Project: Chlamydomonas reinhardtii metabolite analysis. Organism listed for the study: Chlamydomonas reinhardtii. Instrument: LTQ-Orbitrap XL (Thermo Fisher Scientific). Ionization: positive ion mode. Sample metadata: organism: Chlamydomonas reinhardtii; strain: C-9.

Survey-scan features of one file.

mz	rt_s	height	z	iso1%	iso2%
810.442	65	2.3e5	-	-	-
810.376	134	2.1e5	2	75	-
378.035	148	1.1e6	-	-	-
548.272	159	8.8e5	-	-	-
810.440	239	2.0e5	2	75	-
378.035	259	9.9e5	-	-	-
818.412	302	2.9e7	2	85	-
821.405	302	2.3e7	2	87	-
257.162	302	1.7e7	-	-	-
540.612	302	1.4e7	3	82	-
832.396	302	8.2e6	2	94	-
380.032	302	8.0e6	1	16	12
553.261	302	7.8e6	3	72	-
843.454	302	6.2e6	1	47	-
607.265	302	5.4e6	1	21	16
350.117	302	5.0e6	1	17	5
1125.543	302	4.5e6	2	131	-
545.944	302	4.3e6	-	-	-
415.197	302	4.2e6	-	-	-
379.038	302	4.1e6	-	-	-
415.448	302	3.7e6	-	-	-
547.936	302	3.6e6	3	67	-
1217.554	302	3.2e6	1	46	-
840.395	302	2.2e6	-	-	-
1619.822	302	2.2e6	1	129	54
586.635	302	1.9e6	3	69	-
826.911	302	1.9e6	-	-	-
1114.552	302	1.9e6	2	95	-
1080.217	302	1.9e6	3	158	-
411.454	302	1.8e6	-	-	-
235.186	302	1.7e6	-	-	-
625.275	302	1.6e6	1	45	-
411.203	302	1.5e6	2	57	-
235.175	302	1.2e6	-	-	-
812.919	302	1.0e6	-	-	-
1088.213	302	1.0e6	-	-	-
612.289	302	9.4e5	-	-	-
609.303	302	8.6e5	1	23	-
579.270	302	8.6e5	-	-	-
810.387	302	8.5e5	2	86	-
415.699	302	8.4e5	-	-	-
810.447	302	7.7e5	2	94	-
810.375	302	6.1e5	2	86	-
641.270	302	5.3e5	-	-	-
878.441	302	5.0e5	2	65	-
874.444	302	4.3e5	2	84	-
1620.322	302	4.3e5	-	-	-
612.818	302	4.2e5	2	87	-
534.937	302	3.9e5	-	-	-
890.940	302	3.8e5	2	58	-
845.933	302	3.8e5	-	-	-
198.786	302	3.5e5	-	-	-
235.173	302	3.4e5	-	-	-
742.697	302	3.4e5	-	-	-
820.399	302	3.3e5	-	-	-
554.929	302	3.1e5	-	-	-
609.328	302	2.9e5	-	-	-
415.949	302	2.6e5	-	-	-
535.938	302	2.6e5	-	-	-
609.237	302	2.6e5	-	-	-
1255.534	302	2.5e5	1	110	-
810.345	302	2.5e5	-	-	-
810.490	302	2.4e5	-	-	-
802.901	302	2.4e5	-	-	-
850.379	302	2.4e5	-	-	-
609.313	302	2.3e5	-	-	-
838.924	302	2.1e5	-	-	-
743.366	302	2.1e5	-	-	-
1146.754	307	7.8e5	1	65	22
607.291	307	2.7e5	-	-	-
163.133	307	2.1e5	-	-	-
175.131	310	2.0e5	-	-	-
170.096	313	6.3e5	1	12	-
502.301	316	2.3e6	1	29	-
507.256	316	9.0e5	1	20	-
504.316	316	8.2e5	1	25	-
1342.867	316	4.3e5	1	82	-
509.272	316	3.5e5	-	-	-
262.114	316	2.9e5	-	-	-
1364.851	316	2.4e5	1	87	62
473.311	316	2.1e5	-	-	-
734.593	318	3.1e7	1	50	9
756.577	318	2.2e7	1	53	5
947.751	318	2.1e7	1	57	18
732.577	318	1.2e7	1	51	-
704.546	318	1.0e7	1	45	-
758.593	318	9.1e6	1	53	7
754.561	318	5.8e6	1	46	-
706.562	318	5.6e6	1	49	-
726.530	318	5.5e6	1	47	-
1229.949	318	3.2e6	1	73	45
736.610	318	3.2e6	1	58	-
728.546	318	3.0e6	1	52	-
710.593	318	3.0e6	1	38	11
467.264	318	2.9e6	1	25	-
730.562	318	2.9e6	1	51	-
1207.965	318	2.8e6	1	85	32
760.610	318	2.6e6	1	55	9
973.767	318	2.5e6	-	-	-
708.578	318	2.2e6	1	40	-
738.625	318	1.6e6	1	66	12
474.399	318	1.2e6	-	-	-
1205.949	318	1.1e6	1	85	-
1227.934	318	9.2e5	1	88	-
496.378	318	8.9e5	-	-	-
702.530	318	8.7e5	1	53	-
469.280	318	8.7e5	1	24	-
1199.902	318	8.5e5	-	-	-
676.514	318	7.8e5	1	28	-
724.515	318	7.7e5	1	45	-
474.344	318	6.5e5	-	-	-
475.363	318	6.2e5	-	-	-
485.274	318	5.3e5	-	-	-
776.604	318	5.3e5	-	-	-
628.478	318	4.4e5	-	-	-
798.587	318	4.2e5	-	-	-
486.379	318	4.1e5	-	-	-
698.499	318	3.9e5	-	-	-
762.626	318	3.7e5	-	-	-
650.462	318	3.7e5	-	-	-
678.530	318	3.6e5	-	-	-
700.515	318	3.4e5	-	-	-
776.531	318	3.4e5	-	-	-
696.483	318	2.9e5	-	-	-
752.547	318	2.9e5	1	72	-
483.272	318	2.9e5	-	-	-
465.261	318	2.7e5	-	-	-
498.390	318	2.6e5	-	-	-
325.237	318	2.4e5	-	-	-
480.364	318	2.3e5	-	-	-
487.290	318	2.1e5	-	-	-
682.561	318	2.0e5	-	-	-
742.538	318	2.0e5	-	-	-
474.379	320	3.3e8	1	29	5
496.363	320	1.5e8	1	31	-
498.378	320	4.3e7	1	31	-
500.394	320	2.5e7	1	30	-
969.735	320	1.6e7	1	56	-
472.363	320	1.5e7	1	28	14
494.347	320	1.4e7	1	29	6
466.316	320	7.3e6	1	31	-
446.348	320	7.2e6	1	25	-
468.332	320	5.1e6	1	32	-
470.348	320	4.5e6	1	26	-
538.374	320	3.9e6	-	-	-
991.719	320	3.0e6	-	-	-
502.410	320	3.0e6	1	33	-
1148.638	320	2.0e6	1	78	35
599.409	320	1.6e6	1	38	8
488.394	320	1.6e6	1	28	-
482.324	320	1.5e6	1	26	-
949.649	320	1.4e6	1	62	-
460.363	320	1.2e6	-	-	-
323.222	320	1.0e6	-	-	-
583.414	320	7.8e5	1	41	-
1170.623	320	7.8e5	1	88	-
960.544	320	5.9e5	1	61	-
971.633	320	5.8e5	1	36	-
704.434	320	4.6e5	-	-	-
456.363	320	4.5e5	-	-	-
589.482	320	4.4e5	1	42	-
837.549	320	4.2e5	1	35	-
518.345	320	4.0e5	1	18	-
514.410	320	3.9e5	-	-	-
585.451	320	3.2e5	1	50	-
1390.873	320	2.9e5	-	-	-
587.467	320	2.7e5	-	-	-
591.498	320	2.6e5	-	-	-
479.351	320	2.5e5	-	-	-
1575.069	320	2.4e5	1	81	-
457.365	320	2.3e5	-	-	-
1388.858	320	2.1e5	-	-	-
588.470	320	2.1e5	-	-	-
577.519	320	2.0e5	-	-	-
476.277	322	1.1e7	1	26	-
675.266	322	2.6e6	1	45	12
454.293	322	2.4e6	1	23	-
480.308	322	1.2e6	-	-	-
1082.652	322	9.6e5	1	55	21
387.635	322	6.3e5	2	46	-
951.547	322	4.8e5	-	-	-
1104.637	322	4.4e5	1	71	21
220.118	322	2.5e5	-	-	-
478.293	324	1.1e6	1	23	-
474.262	324	4.7e5	1	28	-
776.278	324	3.1e5	1	44	-
516.316	326	2.1e6	1	27	4
388.643	326	7.3e5	2	41	-
1119.726	326	5.3e5	1	31	-
909.440	326	4.0e5	1	67	-
214.253	331	3.5e5	-	-	-
661.251	334	4.8e5	1	43	10
190.071	337	2.3e5	-	-	-
573.303	339	9.1e5	1	26	4
555.293	339	3.9e5	1	25	-
595.285	339	2.8e5	1	28	-
313.274	339	2.1e5	1	20	-
380.627	342	6.3e5	2	41	-
249.206	342	2.9e5	1	14	-
760.247	342	2.7e5	1	37	-
